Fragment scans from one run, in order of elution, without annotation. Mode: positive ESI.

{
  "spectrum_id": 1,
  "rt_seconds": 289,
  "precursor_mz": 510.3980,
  "ions": [[510.3913,100],[104.1112,32],[184.0753,18],[125.0000,16],[508.3814,6],[252.0739,6],[315.1761,5],[390.9828,5],[87.1089,5],[231.9526,5]]
}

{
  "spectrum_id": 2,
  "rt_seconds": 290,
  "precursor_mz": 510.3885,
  "ions": [[510.3936,100],[104.1117,46],[184.0766,27],[125.0040,22],[86.1047,10],[508.3602,6],[142.0350,5],[339.2916,5],[386.3415,5],[507.7505,4]]
}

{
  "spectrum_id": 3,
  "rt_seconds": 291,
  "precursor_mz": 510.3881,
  "ions": [[510.3929,100],[104.1109,46],[184.0744,36],[86.1051,11],[508.3720,10],[125.0011,9],[352.6526,8],[329.1075,5],[105.1186,5],[370.3653,5]]
}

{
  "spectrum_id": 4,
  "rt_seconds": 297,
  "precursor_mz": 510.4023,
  "ions": [[184.0770,100],[104.1100,80],[125.0010,30],[413.2439,21],[86.1029,14],[467.2685,14],[142.0357,13],[149.1427,13],[494.4404,12],[508.3712,12]]
}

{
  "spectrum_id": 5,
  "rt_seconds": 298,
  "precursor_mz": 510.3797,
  "ions": [[104.1114,100],[184.0765,78],[508.3789,17],[508.2762,9],[125.0032,8],[105.1121,8],[508.1647,6],[371.2149,5],[343.1755,5],[179.0755,5]]
}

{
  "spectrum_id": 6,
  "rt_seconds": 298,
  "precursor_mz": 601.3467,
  "ions": [[341.3047,100],[342.3093,22],[583.3301,17],[155.0134,15],[335.0681,10],[565.3009,7],[317.0675,6],[151.0835,5],[584.3375,5],[261.0421,5]]
}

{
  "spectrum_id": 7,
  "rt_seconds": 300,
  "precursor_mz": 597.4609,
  "ions": [[597.4627,100],[341.3072,94],[341.2545,19],[342.3123,17],[583.3226,14],[98.9919,13],[289.1970,13],[335.0807,12],[415.2154,11],[368.6803,11]]
}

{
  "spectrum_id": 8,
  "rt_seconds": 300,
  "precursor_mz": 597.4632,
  "ions": [[341.3059,100],[597.4619,66],[342.3083,17],[583.3120,14],[289.1953,12],[595.2887,11],[339.2906,10],[594.3283,9],[175.1331,9],[411.3111,8]]
}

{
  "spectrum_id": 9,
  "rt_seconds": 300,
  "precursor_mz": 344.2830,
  "ions": [[344.2831,100],[85.0350,25],[325.2538,17],[268.9487,12],[213.1514,9],[313.0286,9],[114.1328,8],[159.0312,8],[210.9745,8],[237.0235,8]]
}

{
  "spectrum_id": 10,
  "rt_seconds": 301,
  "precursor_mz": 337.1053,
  "ions": [[337.1036,100],[335.2163,20],[306.1917,16],[304.0059,11],[243.0689,11],[220.9899,11],[125.0601,10],[276.9201,9],[137.0602,9],[270.9827,9]]
}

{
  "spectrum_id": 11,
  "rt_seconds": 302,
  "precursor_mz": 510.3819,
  "ions": [[104.1113,100],[184.0748,49],[508.3783,20],[105.1150,14],[86.1015,9],[166.0638,8],[128.0713,8],[490.2297,7],[125.0043,7],[214.9295,7]]
}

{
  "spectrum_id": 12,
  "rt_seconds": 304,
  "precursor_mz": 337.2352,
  "ions": [[337.2387,100],[331.2198,63],[260.2119,31],[308.2169,24],[335.2083,24],[262.1414,24],[121.0283,21],[258.9621,21],[124.0822,19],[231.0636,18]]
}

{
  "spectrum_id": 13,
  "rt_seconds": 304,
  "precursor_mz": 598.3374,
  "ions": [[341.3036,100],[208.0631,28],[162.0583,23],[583.3289,22],[342.3120,15],[163.0593,10],[155.0106,9],[595.9731,9],[450.3210,8],[412.3624,7]]
}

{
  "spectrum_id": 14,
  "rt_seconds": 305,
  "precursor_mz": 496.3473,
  "ions": [[494.3602,100],[322.3454,62],[184.0770,47],[155.0145,21],[340.3672,19],[198.0533,16],[187.8378,14],[477.3614,13],[104.1136,12],[323.3509,10]]
}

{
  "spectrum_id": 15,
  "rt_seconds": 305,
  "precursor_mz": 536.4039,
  "ions": [[536.4075,100],[104.1105,27],[184.0731,16],[130.0727,12],[264.1382,12],[105.1145,11],[533.3937,11],[287.6836,11],[510.0031,10],[296.6867,9]]
}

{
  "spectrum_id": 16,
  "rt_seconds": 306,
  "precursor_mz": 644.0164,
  "ions": [[644.0074,100],[218.0980,12],[140.0733,10],[587.3969,10],[493.2535,9],[636.8383,9],[351.1834,9],[353.2192,8],[513.4349,8],[528.5589,8]]
}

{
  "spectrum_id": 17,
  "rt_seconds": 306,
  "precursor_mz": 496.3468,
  "ions": [[494.3656,100],[496.3432,47],[322.3452,31],[476.3495,16],[340.3602,16],[184.0779,15],[323.3466,14],[104.1122,12],[98.9916,12],[83.0918,9]]
}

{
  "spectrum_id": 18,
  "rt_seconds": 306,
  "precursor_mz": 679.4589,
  "ions": [[679.4521,100],[639.2806,18],[193.0889,10],[384.2466,9],[297.6801,9],[495.2437,9],[651.2775,9],[633.1206,9],[252.0260,8],[676.3311,8]]
}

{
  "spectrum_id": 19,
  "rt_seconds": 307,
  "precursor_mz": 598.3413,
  "ions": [[341.3057,100],[208.0648,19],[342.3065,16],[155.0163,11],[289.1932,10],[583.3249,10],[355.2618,7],[297.6915,6],[421.2625,6],[335.0750,6]]
}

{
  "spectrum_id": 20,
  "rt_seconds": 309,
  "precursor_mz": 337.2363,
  "ions": [[337.2381,100],[331.2185,16],[335.1968,8],[321.2652,8],[268.9120,6],[184.0751,6],[302.1424,6],[303.1900,6],[174.9873,5],[297.1138,5]]
}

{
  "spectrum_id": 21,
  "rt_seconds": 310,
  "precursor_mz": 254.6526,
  "ions": [[234.1387,100],[225.1351,77],[95.0917,42],[216.1285,34],[81.0759,27],[135.1232,23],[246.1511,23],[207.1228,19],[187.0845,19],[139.0184,14]]
}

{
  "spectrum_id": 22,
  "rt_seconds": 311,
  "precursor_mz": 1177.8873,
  "ions": [[357.2801,100],[358.2833,25],[785.5940,22],[786.5963,12],[375.2900,9],[339.2701,3],[787.5999,3],[359.2856,3],[376.2942,2],[275.2027,2]]
}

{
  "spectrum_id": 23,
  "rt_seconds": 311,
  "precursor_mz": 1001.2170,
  "ions": [[357.2799,100],[449.2582,54],[415.2831,43],[358.2847,24],[431.2476,21],[805.0706,18],[805.5320,18],[611.4304,16],[804.5669,16],[450.2570,14]]
}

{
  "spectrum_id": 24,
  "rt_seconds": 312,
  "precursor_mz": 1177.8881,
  "ions": [[357.2802,100],[358.2833,24],[785.5933,23],[786.5963,11],[375.2902,9],[359.2854,3],[787.5989,3],[339.2704,3],[376.2931,3]]
}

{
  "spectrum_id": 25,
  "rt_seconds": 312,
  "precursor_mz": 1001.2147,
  "ions": [[357.2803,100],[449.2589,55],[415.2829,37],[358.2859,29],[431.2487,21],[804.5675,19],[611.4327,18],[450.2639,16],[805.5305,16],[805.0678,14]]
}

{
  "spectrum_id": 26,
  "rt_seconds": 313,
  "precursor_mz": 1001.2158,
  "ions": [[357.2803,100],[804.5746,33],[449.2556,33],[358.2816,30],[431.2393,22],[805.0590,16],[611.4326,16],[415.2858,16],[796.0663,14],[416.2775,14]]
}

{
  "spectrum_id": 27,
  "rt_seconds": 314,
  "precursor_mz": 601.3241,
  "ions": [[341.3063,100],[342.3105,17],[421.2726,12],[583.3288,12],[335.0805,10],[584.3306,8],[299.2564,7],[155.0127,7],[565.3160,6],[317.0660,5]]
}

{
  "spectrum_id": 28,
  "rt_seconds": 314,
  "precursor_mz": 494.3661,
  "ions": [[184.0768,100],[322.3482,51],[323.3499,22],[86.1048,21],[340.3537,19],[449.2530,17],[125.0031,12],[478.3310,11],[421.3210,11],[155.0133,10]]
}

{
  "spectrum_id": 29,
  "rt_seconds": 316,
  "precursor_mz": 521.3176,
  "ions": [[184.0750,100],[521.3138,80],[475.3114,30],[348.3616,28],[104.1128,27],[503.3000,24],[457.2966,24],[459.3417,21],[81.0735,19],[449.2579,16]]
}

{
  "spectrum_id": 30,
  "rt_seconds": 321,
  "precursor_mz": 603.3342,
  "ions": [[341.3063,100],[299.2606,50],[188.0941,30],[518.2890,26],[342.3090,24],[566.3074,23],[300.2616,15],[603.3287,14],[155.0143,10],[500.2776,8]]
}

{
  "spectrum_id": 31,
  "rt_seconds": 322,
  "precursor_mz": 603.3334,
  "ions": [[341.3066,100],[299.2601,50],[584.3224,34],[603.3387,21],[566.3062,20],[518.2887,20],[583.3206,18],[188.0943,14],[155.0144,12],[342.3102,12]]
}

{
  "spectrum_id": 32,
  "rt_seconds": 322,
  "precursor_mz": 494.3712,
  "ions": [[322.3501,100],[184.0788,62],[104.1108,24],[323.3529,22],[338.3409,17],[233.1131,16],[437.1911,16],[125.0023,14],[420.3243,14],[476.3366,13]]
}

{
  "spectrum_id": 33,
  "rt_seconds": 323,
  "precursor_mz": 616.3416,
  "ions": [[245.9387,100],[540.0082,95],[286.0711,80],[247.9368,69],[246.9223,53],[616.3358,51],[287.9534,49],[204.9762,42],[475.9922,40],[558.0224,37]]
}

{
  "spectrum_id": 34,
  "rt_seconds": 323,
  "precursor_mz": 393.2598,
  "ions": [[85.0343,100],[349.0091,51],[151.1602,49],[333.1714,49],[369.1578,49],[190.9835,48],[79.0519,45],[304.6715,43],[331.0055,43],[334.2100,43]]
}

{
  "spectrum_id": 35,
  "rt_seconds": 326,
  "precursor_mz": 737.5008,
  "ions": [[737.5010,100],[627.7649,5],[681.7971,5],[83.0887,4],[717.8846,4],[265.0417,4],[572.1781,4],[255.9590,4],[264.2890,4],[120.0805,4]]
}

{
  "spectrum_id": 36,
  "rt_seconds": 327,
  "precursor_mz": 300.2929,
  "ions": [[282.2820,100],[283.2889,32],[161.0778,7],[162.9511,6],[252.2738,6],[191.0719,6],[96.0915,6],[191.1475,5],[287.6914,5],[154.1732,5]]
}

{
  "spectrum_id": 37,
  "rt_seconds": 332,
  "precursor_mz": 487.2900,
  "ions": [[487.2856,100],[419.1798,14],[278.0700,12],[256.9208,11],[438.1971,11],[342.3068,11],[442.1914,10],[419.7404,10],[145.0607,10],[423.1877,10]]
}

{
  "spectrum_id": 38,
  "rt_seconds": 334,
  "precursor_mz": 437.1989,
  "ions": [[299.2600,100],[422.2629,19],[268.2646,10],[266.2867,9],[300.2644,8],[155.0022,7],[269.2668,6],[216.0693,5],[225.2223,5],[379.2209,4]]
}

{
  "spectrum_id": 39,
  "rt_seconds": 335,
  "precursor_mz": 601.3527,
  "ions": [[341.3069,100],[342.3064,17],[583.3251,14],[155.0128,10],[173.0258,8],[339.2875,6],[584.3283,6],[335.0744,5],[98.9874,5],[421.2755,5]]
}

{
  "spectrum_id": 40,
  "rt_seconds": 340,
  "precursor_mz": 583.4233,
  "ions": [[329.2006,100],[583.4217,93],[311.1921,70],[293.1820,26],[347.2153,23],[155.0172,18],[162.0564,16],[208.0644,15],[299.1403,13],[311.1431,13]]
}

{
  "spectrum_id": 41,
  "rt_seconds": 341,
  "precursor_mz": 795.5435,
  "ions": [[795.5428,100],[301.1490,6],[184.0761,6],[99.1249,5],[476.2620,5],[495.0102,5],[360.1811,4],[333.2489,4],[488.1792,4],[366.1466,4]]
}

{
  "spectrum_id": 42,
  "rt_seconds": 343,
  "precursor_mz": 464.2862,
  "ions": [[464.2831,100],[294.3186,99],[325.2785,46],[367.3315,43],[320.8833,40],[208.0660,35],[339.2700,35],[241.1891,34],[121.1055,30],[163.1531,29]]
}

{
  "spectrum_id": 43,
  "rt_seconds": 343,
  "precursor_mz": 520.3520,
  "ions": [[184.0759,100],[348.3700,12],[104.1118,11],[185.0785,8],[518.3271,7],[366.3795,7],[517.3397,5],[341.3044,5],[446.3359,4],[86.1038,4]]
}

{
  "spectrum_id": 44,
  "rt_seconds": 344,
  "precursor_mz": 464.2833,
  "ions": [[464.2835,100],[294.3123,74],[312.3271,37],[173.1330,32],[295.3192,31],[462.3008,29],[109.1102,28],[296.3054,28],[294.2836,27],[252.0857,26]]
}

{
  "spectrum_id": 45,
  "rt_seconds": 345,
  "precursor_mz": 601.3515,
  "ions": [[341.3055,100],[342.3106,28],[155.0139,11],[335.0738,7],[343.3051,6],[339.2863,5],[584.3200,5],[583.3153,5],[336.0745,4],[421.2840,4]]
}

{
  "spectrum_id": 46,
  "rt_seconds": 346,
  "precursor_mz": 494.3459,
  "ions": [[184.0769,100],[322.3471,97],[340.3560,34],[323.3512,28],[165.0951,27],[104.1105,26],[457.3305,23],[439.3196,19],[458.3395,14],[142.0313,13]]
}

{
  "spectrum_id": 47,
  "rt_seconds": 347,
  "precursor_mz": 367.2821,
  "ions": [[367.2860,100],[365.1403,11],[130.0661,7],[178.0824,7],[215.9870,7],[352.3520,7],[109.0850,7],[298.0926,7],[235.0962,6],[247.9415,6]]
}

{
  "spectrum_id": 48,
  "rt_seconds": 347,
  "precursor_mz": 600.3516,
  "ions": [[341.3076,100],[583.3293,18],[342.3094,17],[516.3063,13],[155.0142,10],[564.3320,10],[600.3566,10],[584.3372,10],[276.0648,10],[565.3201,9]]
}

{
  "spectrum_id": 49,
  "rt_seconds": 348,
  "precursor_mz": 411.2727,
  "ions": [[411.2740,100],[156.0431,46],[240.1335,25],[84.0860,20],[169.0481,16],[281.1334,15],[147.1132,13],[409.3336,12],[393.2595,11],[183.0667,8]]
}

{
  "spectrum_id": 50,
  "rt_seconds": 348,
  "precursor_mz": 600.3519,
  "ions": [[341.3058,100],[516.3057,31],[342.3125,28],[564.3273,17],[188.0936,14],[122.0629,13],[155.0146,13],[600.3497,11],[565.3229,8],[583.3287,8]]
}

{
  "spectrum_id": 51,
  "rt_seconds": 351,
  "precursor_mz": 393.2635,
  "ions": [[393.2643,100],[155.0165,12],[345.1699,11],[198.9756,10],[276.7310,9],[161.1326,9],[238.8780,9],[246.9873,8],[85.0337,8],[179.1823,8]]
}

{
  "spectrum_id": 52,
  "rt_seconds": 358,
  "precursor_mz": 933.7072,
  "ions": [[355.2169,100],[635.4567,93],[337.2067,49],[636.4606,38],[356.2208,19],[373.2269,10],[338.2094,10],[319.1968,9],[343.2244,9],[637.4656,7]]
}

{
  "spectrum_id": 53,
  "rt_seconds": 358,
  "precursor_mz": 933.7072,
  "ions": [[355.2169,100],[635.4558,85],[337.2062,49],[636.4594,32],[356.2197,18],[373.2267,9],[338.2095,9],[343.2220,9],[637.4603,8],[261.1022,8]]
}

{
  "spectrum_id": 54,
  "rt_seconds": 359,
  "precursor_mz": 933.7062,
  "ions": [[635.4568,100],[355.2163,98],[337.2063,37],[636.4590,36],[356.2210,15],[637.4620,10],[338.2099,9],[373.2267,9],[343.2248,6],[261.1041,6]]
}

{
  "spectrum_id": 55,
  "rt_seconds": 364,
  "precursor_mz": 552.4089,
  "ions": [[552.4026,100],[184.0751,97],[104.1118,28],[185.0794,11],[534.3895,8],[155.0113,7],[140.0695,6],[549.3937,5],[369.3285,4],[502.3939,4]]
}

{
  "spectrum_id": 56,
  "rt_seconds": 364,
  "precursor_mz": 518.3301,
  "ions": [[518.3226,100],[184.0750,93],[459.2488,68],[104.1107,65],[348.3639,47],[502.3707,21],[516.3490,19],[313.2749,17],[366.3764,17],[125.0030,17]]
}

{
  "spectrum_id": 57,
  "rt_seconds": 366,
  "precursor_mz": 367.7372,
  "ions": [[275.1546,100],[293.1666,44],[184.0762,35],[303.1512,30],[257.1434,28],[277.1552,26],[286.1603,20],[321.1619,20],[104.1105,19],[239.1381,15]]
}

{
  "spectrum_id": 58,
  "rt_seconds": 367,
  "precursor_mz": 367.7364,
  "ions": [[275.1526,100],[277.1557,42],[184.0762,37],[257.1433,36],[276.1594,26],[297.1646,25],[286.1585,22],[293.1700,22],[198.9695,18],[331.2127,17]]
}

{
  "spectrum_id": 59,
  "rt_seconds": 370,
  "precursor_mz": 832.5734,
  "ions": [[518.3187,100],[459.2460,59],[519.3364,31],[670.6322,20],[104.1124,17],[146.9860,13],[460.2526,11],[313.2719,9],[517.3412,8],[515.2773,8]]
}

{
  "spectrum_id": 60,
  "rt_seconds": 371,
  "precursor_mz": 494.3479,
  "ions": [[184.0757,100],[104.1117,37],[322.3485,16],[125.0031,13],[478.3300,7],[86.1013,6],[340.3583,5],[323.3522,5],[313.2735,4],[185.0784,3]]
}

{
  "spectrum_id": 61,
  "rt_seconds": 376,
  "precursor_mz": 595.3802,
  "ions": [[595.3798,100],[339.2925,8],[313.2740,5],[592.4230,5],[353.2129,3],[243.1167,3],[302.1787,2],[162.9536,2],[593.3661,2],[229.1294,2]]
}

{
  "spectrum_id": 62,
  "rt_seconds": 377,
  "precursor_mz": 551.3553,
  "ions": [[551.3564,100],[184.0770,73],[104.1113,22],[185.0790,9],[125.0051,6],[100.0808,5],[465.2487,4],[86.1024,3],[535.4169,3],[181.0315,3]]
}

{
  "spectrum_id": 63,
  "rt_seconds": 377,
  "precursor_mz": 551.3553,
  "ions": [[551.3574,100],[184.0764,75],[104.1101,19],[534.3833,8],[125.0001,5],[86.1018,4],[185.0791,4],[548.3740,3],[100.0791,2],[166.0657,2]]
}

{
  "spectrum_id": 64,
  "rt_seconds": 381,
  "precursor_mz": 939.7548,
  "ions": [[639.4872,100],[357.2324,47],[339.2221,44],[640.4916,36],[375.2423,20],[358.2353,10],[321.2132,10],[641.4915,9],[340.2244,8],[345.2387,6]]
}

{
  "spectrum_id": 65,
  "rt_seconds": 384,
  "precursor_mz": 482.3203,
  "ions": [[341.3057,100],[480.3423,41],[482.3239,37],[104.1127,31],[184.0738,24],[342.3094,20],[464.3198,20],[125.0024,15],[313.2747,14],[339.2924,13]]
}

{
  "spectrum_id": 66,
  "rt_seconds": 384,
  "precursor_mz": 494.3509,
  "ions": [[322.3470,100],[323.3531,33],[184.0748,30],[340.3618,30],[155.0153,29],[453.3375,23],[104.1110,12],[98.9885,7],[86.1023,7],[476.3526,6]]
}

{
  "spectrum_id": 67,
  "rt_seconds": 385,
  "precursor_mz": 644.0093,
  "ions": [[644.0167,100],[588.4175,66],[154.0903,65],[136.0757,55],[317.0584,48],[327.0900,47],[500.7659,47],[589.3994,47],[357.2488,44],[482.2596,42]]
}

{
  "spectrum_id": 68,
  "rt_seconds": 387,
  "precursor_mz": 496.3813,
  "ions": [[494.3627,100],[322.3505,58],[184.0775,20],[453.3360,20],[104.1127,18],[323.3526,11],[420.3265,9],[155.0124,6],[476.3506,6],[98.9882,5]]
}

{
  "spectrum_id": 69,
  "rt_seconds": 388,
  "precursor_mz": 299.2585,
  "ions": [[299.2601,100],[125.1367,22],[141.1304,18],[253.2576,17],[83.0904,14],[123.1166,12],[184.0772,11],[137.1372,11],[281.2598,11],[179.1423,10]]
}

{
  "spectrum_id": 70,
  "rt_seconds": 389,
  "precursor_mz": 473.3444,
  "ions": [[473.3459,100],[470.3631,14],[456.1625,11],[146.0384,11],[466.2312,11],[351.2392,10],[235.1263,10],[293.1438,10],[126.8531,10],[434.2410,9]]
}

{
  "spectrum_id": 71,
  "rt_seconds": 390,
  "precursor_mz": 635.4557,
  "ions": [[355.2151,100],[373.2276,65],[321.2427,49],[337.1070,44],[356.2224,29],[337.2096,28],[338.1087,21],[374.2303,16],[375.2329,10],[337.0752,8]]
}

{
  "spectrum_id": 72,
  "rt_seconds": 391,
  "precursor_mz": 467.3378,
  "ions": [[294.3167,100],[467.3447,74],[425.2978,49],[312.3243,41],[155.0143,34],[295.3171,31],[327.2862,25],[465.3130,24],[448.2894,23],[93.0585,17]]
}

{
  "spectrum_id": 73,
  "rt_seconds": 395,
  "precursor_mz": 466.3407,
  "ions": [[294.3154,100],[295.3226,32],[425.3134,31],[292.3088,28],[327.2886,26],[448.3235,23],[310.3122,21],[98.9874,19],[382.2844,16],[326.3471,15]]
}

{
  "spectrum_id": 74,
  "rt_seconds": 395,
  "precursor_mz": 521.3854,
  "ions": [[184.0755,100],[104.1122,41],[348.3639,30],[125.0035,24],[366.3759,17],[446.3432,12],[349.3663,10],[475.3213,8],[173.0244,7],[185.0806,6]]
}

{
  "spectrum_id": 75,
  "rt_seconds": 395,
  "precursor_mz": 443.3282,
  "ions": [[401.2260,100],[317.2026,89],[441.3347,81],[253.2370,57],[424.8259,51],[439.9217,46],[441.4541,44],[264.2759,43],[366.2481,42],[173.0274,41]]
}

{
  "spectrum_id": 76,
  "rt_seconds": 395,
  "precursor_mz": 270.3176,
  "ions": [[270.3191,100],[229.2344,13],[176.1228,10],[138.0267,9],[207.1277,8],[131.0014,8],[268.7130,8],[136.9341,7],[85.1075,7],[123.1249,7]]
}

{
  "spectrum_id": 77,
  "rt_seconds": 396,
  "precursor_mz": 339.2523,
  "ions": [[339.2499,100],[337.0974,39],[293.2110,9],[337.2231,9],[321.2550,8],[220.2485,8],[326.7556,8],[81.0736,8],[157.9850,6],[267.2752,6]]
}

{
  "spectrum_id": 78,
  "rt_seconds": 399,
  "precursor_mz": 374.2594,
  "ions": [[374.2592,100],[337.2060,27],[243.1466,22],[149.0159,19],[263.2360,12],[112.0325,10],[131.0054,9],[319.1927,8],[206.1266,8],[338.2123,7]]
}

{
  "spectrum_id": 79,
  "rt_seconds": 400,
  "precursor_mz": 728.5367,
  "ions": [[377.2673,100],[374.2593,39],[378.2700,17],[374.7622,16],[551.4015,11],[337.2068,9],[551.8965,8],[243.1437,6],[375.2634,6],[206.1275,3]]
}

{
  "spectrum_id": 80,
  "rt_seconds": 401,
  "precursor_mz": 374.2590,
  "ions": [[374.2592,100],[337.2070,28],[243.1456,13],[167.0256,10],[131.0037,9],[263.2417,9],[372.3039,8],[355.2098,7],[206.1279,7],[98.9801,6]]
}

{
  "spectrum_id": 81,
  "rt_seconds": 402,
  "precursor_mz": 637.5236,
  "ions": [[637.5168,100],[327.2312,16],[634.3512,14],[361.2258,9],[603.5480,8],[635.4330,8],[374.2614,8],[587.3894,8],[340.2944,7],[198.1158,7]]
}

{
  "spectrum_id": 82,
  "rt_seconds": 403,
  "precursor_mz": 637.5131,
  "ions": [[637.5134,100],[327.2302,19],[339.2888,16],[603.5419,12],[586.3846,9],[234.0536,9],[635.2933,8],[457.8085,8],[498.4892,7],[137.0650,7]]
}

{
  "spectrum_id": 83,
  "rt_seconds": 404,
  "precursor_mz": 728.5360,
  "ions": [[377.2671,100],[374.2587,36],[374.7606,19],[378.2698,17],[551.3983,13],[551.8997,9],[337.2064,9],[375.2628,4],[552.4000,4],[197.1216,2]]
}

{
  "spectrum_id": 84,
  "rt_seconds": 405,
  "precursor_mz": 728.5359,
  "ions": [[377.2667,100],[374.2590,34],[378.2698,15],[551.3974,14],[374.7613,14],[551.8983,11],[337.2057,7],[375.2615,5],[552.4023,4]]
}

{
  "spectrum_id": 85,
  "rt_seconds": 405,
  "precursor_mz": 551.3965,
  "ions": [[374.2591,100],[374.7609,49],[337.2086,24],[375.2589,12],[197.1231,12],[206.1274,8],[184.0778,8],[355.2169,7],[319.1943,6],[394.7737,6]]
}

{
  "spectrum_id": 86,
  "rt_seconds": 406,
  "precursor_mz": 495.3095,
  "ions": [[140.0725,100],[495.3088,77],[322.3448,57],[453.3329,48],[463.2843,28],[478.3667,26],[340.3570,26],[323.3523,19],[75.0503,17],[454.3360,16]]
}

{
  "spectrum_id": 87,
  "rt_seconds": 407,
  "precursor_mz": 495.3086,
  "ions": [[322.3468,100],[495.3092,87],[140.0708,49],[453.3343,45],[463.2827,41],[395.2222,25],[184.0717,17],[464.2844,15],[98.9870,14],[477.2906,13]]
}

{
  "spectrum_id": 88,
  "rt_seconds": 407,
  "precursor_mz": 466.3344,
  "ions": [[466.3299,100],[294.3173,46],[295.3188,18],[425.3048,11],[312.3272,8],[464.3077,8],[140.0730,7],[448.3169,7],[449.3192,6],[366.2901,5]]
}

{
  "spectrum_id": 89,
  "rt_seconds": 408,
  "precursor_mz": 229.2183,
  "ions": [[229.2189,100],[103.0796,23],[89.0639,22],[139.1185,16],[135.1218,9],[143.1456,9],[87.0327,8],[131.1165,8],[189.0696,8],[110.0619,7]]
}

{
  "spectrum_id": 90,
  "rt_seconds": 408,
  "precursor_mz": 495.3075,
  "ions": [[495.3090,100],[395.2195,91],[322.3483,69],[453.3358,52],[140.0721,42],[477.2983,34],[396.2202,32],[303.1846,21],[340.3577,19],[323.3510,15]]
}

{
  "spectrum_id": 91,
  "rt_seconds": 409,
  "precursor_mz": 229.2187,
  "ions": [[229.2183,100],[89.0645,16],[85.1066,15],[103.0798,13],[83.0897,9],[117.0976,5],[101.0649,3],[209.1886,3],[97.1094,3],[109.1031,3]]
}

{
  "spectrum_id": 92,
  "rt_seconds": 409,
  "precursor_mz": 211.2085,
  "ions": [[95.0905,100],[85.1065,93],[123.1218,26],[109.1054,22],[81.0738,22],[83.0890,17],[99.1228,15],[85.0711,11],[94.0814,7],[97.1046,7]]
}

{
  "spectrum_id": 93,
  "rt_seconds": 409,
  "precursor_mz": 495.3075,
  "ions": [[495.3076,100],[322.3487,87],[303.1847,50],[395.2197,48],[453.3350,38],[155.0145,32],[477.3022,29],[75.0490,21],[408.2656,21],[323.3507,19]]
}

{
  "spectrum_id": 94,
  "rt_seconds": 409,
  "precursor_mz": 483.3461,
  "ions": [[483.3457,100],[313.2711,89],[465.3313,86],[193.1244,69],[341.3048,58],[366.2885,51],[466.3397,48],[123.0460,40],[396.3058,33],[481.3578,32]]
}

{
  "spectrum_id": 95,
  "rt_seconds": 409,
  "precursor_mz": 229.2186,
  "ions": [[229.2189,100],[103.0793,19],[89.0652,19],[85.1070,16],[131.1086,7],[83.0907,5],[95.0906,5],[117.0961,5],[97.1054,4],[115.0814,4]]
}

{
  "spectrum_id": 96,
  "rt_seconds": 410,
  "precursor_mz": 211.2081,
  "ions": [[95.0890,100],[85.1066,95],[109.1050,76],[211.2109,38],[81.0748,34],[99.1214,26],[83.0906,23],[123.1222,17],[97.1087,12],[110.1100,12]]
}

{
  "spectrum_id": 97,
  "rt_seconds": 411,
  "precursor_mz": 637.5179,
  "ions": [[637.5166,100],[327.2285,13],[586.3934,4],[339.2877,3],[337.0953,3],[635.4775,3],[140.0703,3],[634.3616,3],[323.2570,3],[411.1982,3]]
}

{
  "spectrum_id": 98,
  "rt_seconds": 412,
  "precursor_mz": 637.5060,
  "ions": [[136.0774,100],[327.2299,67],[234.0580,54],[339.2975,49],[586.3836,48],[95.0831,39],[333.2823,37],[635.3145,37],[323.1901,36],[619.4638,36]]
}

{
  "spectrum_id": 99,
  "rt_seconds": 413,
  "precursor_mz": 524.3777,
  "ions": [[524.3723,100],[184.0761,85],[104.1124,47],[125.0034,11],[341.3040,11],[522.3876,11],[522.3500,8],[185.0781,8],[155.0114,6],[105.1163,6]]
}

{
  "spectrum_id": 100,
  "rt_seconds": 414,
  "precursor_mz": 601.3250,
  "ions": [[341.3072,100],[342.3092,28],[155.0122,13],[341.2613,8],[173.0226,6],[584.3389,5],[583.3081,5],[317.0587,4],[565.3111,4],[599.5111,3]]
}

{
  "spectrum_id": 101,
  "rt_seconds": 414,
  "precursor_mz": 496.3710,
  "ions": [[494.3606,100],[322.3475,61],[453.3332,35],[323.3495,16],[454.3363,15],[173.0259,12],[155.0114,9],[340.3553,8],[476.3494,8],[479.3700,8]]
}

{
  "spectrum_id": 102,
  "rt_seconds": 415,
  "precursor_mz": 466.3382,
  "ions": [[294.3180,100],[155.0110,44],[425.3028,25],[448.3164,24],[312.3304,23],[449.3222,12],[177.1111,12],[295.3227,12],[198.0580,11],[435.2831,9]]
}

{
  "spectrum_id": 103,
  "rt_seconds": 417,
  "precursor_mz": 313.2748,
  "ions": [[313.2778,100],[181.1632,15],[140.1186,13],[129.1013,11],[293.2808,11],[303.1834,11],[234.1411,10],[137.0318,9],[237.1146,9],[97.1098,8]]
}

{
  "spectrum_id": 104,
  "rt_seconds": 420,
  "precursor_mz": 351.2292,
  "ions": [[351.2303,100],[331.2180,14],[349.2787,12],[122.1064,12],[349.2306,10],[339.2135,10],[340.2350,9],[111.0706,9],[97.1081,9],[339.2559,9]]
}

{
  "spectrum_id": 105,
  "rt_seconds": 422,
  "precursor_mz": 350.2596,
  "ions": [[350.2586,100],[223.0521,21],[331.2151,21],[231.1442,17],[131.0070,16],[112.0336,9],[313.2714,9],[85.1071,8],[83.0961,7],[329.1386,6]]
}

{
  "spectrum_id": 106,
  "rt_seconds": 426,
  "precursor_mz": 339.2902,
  "ions": [[339.2931,100],[337.1066,15],[95.0904,12],[81.0759,11],[83.0921,9],[135.1194,6],[149.1356,6],[93.0728,5],[109.1034,5],[153.1328,4]]
}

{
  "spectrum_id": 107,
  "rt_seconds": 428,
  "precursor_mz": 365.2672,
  "ions": [[365.2651,100],[337.2015,38],[319.1928,12],[338.2119,10],[363.3081,8],[151.0984,7],[231.9815,7],[305.2273,7],[273.2534,6],[236.2423,5]]
}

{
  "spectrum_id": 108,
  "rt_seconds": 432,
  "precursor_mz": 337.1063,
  "ions": [[337.1052,100],[335.2603,9],[193.2015,7],[155.0072,6],[195.0705,6],[80.0707,5],[335.1419,5],[137.0645,5],[203.0179,5],[183.0133,5]]
}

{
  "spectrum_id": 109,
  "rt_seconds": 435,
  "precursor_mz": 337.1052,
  "ions": [[337.1082,100],[277.0616,10],[111.1200,10],[143.0054,8],[326.7483,7],[244.0566,7],[306.2796,6],[235.1201,6],[226.0497,6],[257.1806,6]]
}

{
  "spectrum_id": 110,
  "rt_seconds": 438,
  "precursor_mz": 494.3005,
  "ions": [[322.3472,100],[453.3403,42],[155.0175,23],[340.3575,21],[184.0758,17],[323.3484,16],[478.3568,16],[454.3419,14],[492.3274,12],[143.0061,11]]
}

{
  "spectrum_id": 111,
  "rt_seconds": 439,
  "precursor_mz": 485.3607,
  "ions": [[485.3582,100],[313.2719,37],[310.3157,14],[483.3061,7],[341.3041,6],[314.2851,6],[445.2651,6],[311.3153,6],[467.5013,6],[174.1696,5]]
}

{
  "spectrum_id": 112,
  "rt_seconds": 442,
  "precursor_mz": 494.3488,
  "ions": [[322.3503,100],[453.3313,48],[323.3511,35],[478.3687,28],[155.0130,22],[313.2730,20],[454.3323,17],[173.0250,16],[476.3450,14],[184.0775,11]]
}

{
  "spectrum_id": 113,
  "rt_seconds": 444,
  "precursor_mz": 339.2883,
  "ions": [[337.1079,100],[339.2841,68],[237.0840,12],[329.1508,11],[337.2785,9],[84.0858,8],[237.1301,7],[319.1091,7],[248.2394,7],[125.1342,6]]
}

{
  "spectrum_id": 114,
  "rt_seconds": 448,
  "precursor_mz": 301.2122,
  "ions": [[301.2118,100],[258.2537,57],[259.2522,19],[240.2413,18],[85.1072,12],[125.1342,11],[257.2421,8],[96.0951,7],[97.1060,7],[276.2438,7]]
}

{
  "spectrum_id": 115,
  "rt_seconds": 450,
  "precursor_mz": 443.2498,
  "ions": [[443.2557,100],[409.3537,41],[391.3455,16],[441.4595,14],[235.1397,13],[133.1144,12],[299.1574,11],[335.7122,11],[201.1631,11],[289.1261,10]]
}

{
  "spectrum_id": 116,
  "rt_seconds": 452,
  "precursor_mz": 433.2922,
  "ions": [[433.2945,100],[166.0881,20],[120.0856,17],[420.8121,9],[431.3057,9],[77.0463,7],[181.9991,7],[270.2165,7],[412.7950,7],[121.0873,6]]
}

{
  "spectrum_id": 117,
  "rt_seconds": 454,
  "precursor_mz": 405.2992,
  "ions": [[405.2981,100],[155.0109,5],[303.2308,5],[339.2250,4],[125.0620,4],[205.0196,3],[321.2139,3],[249.1805,2],[106.0547,2],[369.3003,2]]
}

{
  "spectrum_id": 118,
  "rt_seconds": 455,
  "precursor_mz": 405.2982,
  "ions": [[405.2984,100],[360.3243,8],[303.2262,7],[357.2342,5],[339.2239,5],[333.3327,5],[155.0113,4],[340.2268,4],[81.0754,4],[95.0917,3]]
}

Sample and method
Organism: Homo sapiens
MS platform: impact
This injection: clinical group: healthy; time: day 6; extract: ethanol-water (9:1); method: C18 reverse phase, ESI positive, Maxis Impact HD; material: feces
Study: Malawi Legume Study
Keywords: Stool, metabolomics
